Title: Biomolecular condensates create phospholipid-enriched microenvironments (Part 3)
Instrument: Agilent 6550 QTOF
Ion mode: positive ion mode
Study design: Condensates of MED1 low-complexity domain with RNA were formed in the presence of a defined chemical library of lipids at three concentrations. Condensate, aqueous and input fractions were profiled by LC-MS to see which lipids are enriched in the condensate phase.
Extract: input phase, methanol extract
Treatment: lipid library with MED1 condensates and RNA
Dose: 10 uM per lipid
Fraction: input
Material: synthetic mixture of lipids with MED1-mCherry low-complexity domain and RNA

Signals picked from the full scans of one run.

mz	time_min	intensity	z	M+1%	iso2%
222.115	23.04	1.4e4	-	-	-
315.983	23.05	1.6e4	-	-	-
332.955	23.07	1.9e4	-	-	-
319.939	23.14	1.2e4	-	-	-
518.901	23.17	1.6e4	-	-	-
309.207	23.20	1.2e4	-	-	-
254.978	23.22	1.4e4	-	-	-
317.943	23.28	1.6e4	-	-	-
111.091	23.40	1.2e4	-	-	-
240.962	23.43	1.9e4	-	-	-
236.006	23.47	2.1e4	-	-	-
357.991	23.48	2.4e4	-	-	-
306.130	23.63	2.3e4	-	-	-
310.122	23.85	2.8e4	-	-	-
227.200	24.26	1.2e4	-	-	-
350.167	24.56	1.4e4	-	-	-
222.114	24.56	1.2e4	-	-	-
353.157	24.82	1.1e4	-	-	-
261.109	24.82	8.0e3	-	-	-
295.204	24.97	6.4e3	-	-	-
313.144	25.00	6.8e3	-	-	-
221.118	25.02	9.6e3	-	-	-
370.250	25.02	8.4e3	-	-	-
358.223	25.05	6.6e3	-	-	-
344.115	25.09	9.1e3	-	-	-
225.130	25.09	5.5e3	-	-	-
217.083	25.09	5.0e3	-	-	-
367.992	25.10	5.7e3	-	-	-
347.183	25.10	5.7e3	-	-	-
206.991	25.10	4.8e3	-	-	-
328.112	25.12	6.4e3	-	-	-
227.165	25.12	6.1e3	-	-	-
283.226	25.12	4.7e3	-	-	-
363.254	25.12	4.3e3	-	-	-
81.031	25.14	9.1e3	-	-	-
425.293	25.14	4.5e3	-	-	-
64.015	25.15	1.0e4	-	-	-
327.263	25.15	5.9e3	-	-	-
313.277	25.15	5.4e3	-	-	-
421.307	25.15	5.3e3	-	-	-
